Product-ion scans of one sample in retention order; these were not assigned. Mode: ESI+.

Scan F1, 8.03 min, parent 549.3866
    (85.1020, 1)
    (133.0886, 1)
    (171.0673, 1)
    (337.1093, 6)
    (338.1163, 1)
    (421.2238, 1)
    (546.4143, 13)
    (546.5073, 1)
    (547.3735, 9)
    (549.3855, 100)

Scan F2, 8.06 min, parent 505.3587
    (101.0638, 1)
    (156.0815, 1)
    (199.0988, 1)
    (337.1667, 1)
    (377.1911, 2)
    (502.2690, 1)
    (502.3891, 12)
    (503.3329, 3)
    (503.3918, 4)
    (505.3589, 100)

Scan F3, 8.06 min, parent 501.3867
    (156.0783, 1)
    (261.1210, 1)
    (337.1121, 1)
    (337.1659, 2)
    (498.2809, 2)
    (499.2943, 1)
    (499.3682, 4)
    (501.3840, 100)

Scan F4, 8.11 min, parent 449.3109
    (89.0617, 6)
    (133.0881, 8)
    (145.1041, 3)
    (215.0240, 3)
    (417.3394, 4)
    (447.2828, 4)
    (447.3150, 4)
    (449.3095, 100)

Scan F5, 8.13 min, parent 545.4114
    (233.0855, 1)
    (337.1113, 5)
    (338.1112, 1)
    (339.1138, 1)
    (543.3364, 2)
    (543.3973, 3)
    (545.4114, 100)

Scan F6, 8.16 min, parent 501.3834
    (225.1148, 1)
    (261.1165, 2)
    (442.2213, 1)
    (498.2840, 4)
    (498.3757, 1)
    (499.3115, 3)
    (499.3714, 4)
    (501.3841, 100)

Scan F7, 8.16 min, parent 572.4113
    (117.0936, 40)
    (175.1345, 34)
    (261.1129, 83)
    (313.1996, 31)
    (331.2134, 20)
    (337.1118, 100)
    (338.1145, 20)
    (365.1448, 30)
    (389.2625, 39)
    (447.2995, 37)
    (505.3442, 21)
    (563.3828, 24)
    (569.4128, 50)
    (570.4108, 31)

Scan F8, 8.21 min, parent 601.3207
    (179.0710, 10)
    (259.0387, 13)
    (315.1021, 36)
    (316.1058, 4)
    (443.1883, 3)
    (471.1834, 8)
    (499.2505, 10)
    (500.2549, 3)
    (501.2664, 4)
    (527.2474, 15)
    (528.2493, 4)
    (545.2557, 16)
    (546.2601, 4)
    (601.3207, 100)

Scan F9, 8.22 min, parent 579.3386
    (152.9974, 7)
    (162.9820, 7)
    (180.9928, 44)
    (199.0036, 10)
    (216.9938, 7)
    (219.0087, 8)
    (235.0043, 33)
    (237.0569, 8)
    (244.9883, 19)
    (262.9995, 100)
    (264.0035, 11)
    (319.0623, 17)
    (393.1377, 6)
    (449.2018, 8)

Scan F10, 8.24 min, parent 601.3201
    (177.0320, 3)
    (179.0710, 12)
    (259.0387, 14)
    (315.1019, 36)
    (316.1047, 5)
    (443.1873, 3)
    (471.1821, 8)
    (499.2512, 10)
    (501.2643, 4)
    (527.2463, 15)
    (528.2509, 4)
    (545.2572, 16)
    (546.2612, 5)
    (601.3205, 100)

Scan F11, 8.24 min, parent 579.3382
    (152.9973, 6)
    (162.9814, 7)
    (180.9928, 47)
    (199.0040, 11)
    (216.9927, 7)
    (219.0093, 8)
    (235.0044, 32)
    (237.0565, 9)
    (244.9885, 18)
    (262.9995, 100)
    (264.0030, 8)
    (319.0635, 14)
    (375.1263, 6)
    (449.2001, 7)

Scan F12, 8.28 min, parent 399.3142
    (105.0355, 5)
    (115.9667, 5)
    (147.1190, 9)
    (311.2981, 4)
    (397.3060, 5)
    (399.3148, 100)

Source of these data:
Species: Homo sapiens
Mass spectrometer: maXis
Preparation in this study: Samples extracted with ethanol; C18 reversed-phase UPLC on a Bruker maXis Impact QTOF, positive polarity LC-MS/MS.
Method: C18 RP-UPLC maXis Impact positive mode
Clinical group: healthy late preterm infant
Material: oral cavity swab
Tags: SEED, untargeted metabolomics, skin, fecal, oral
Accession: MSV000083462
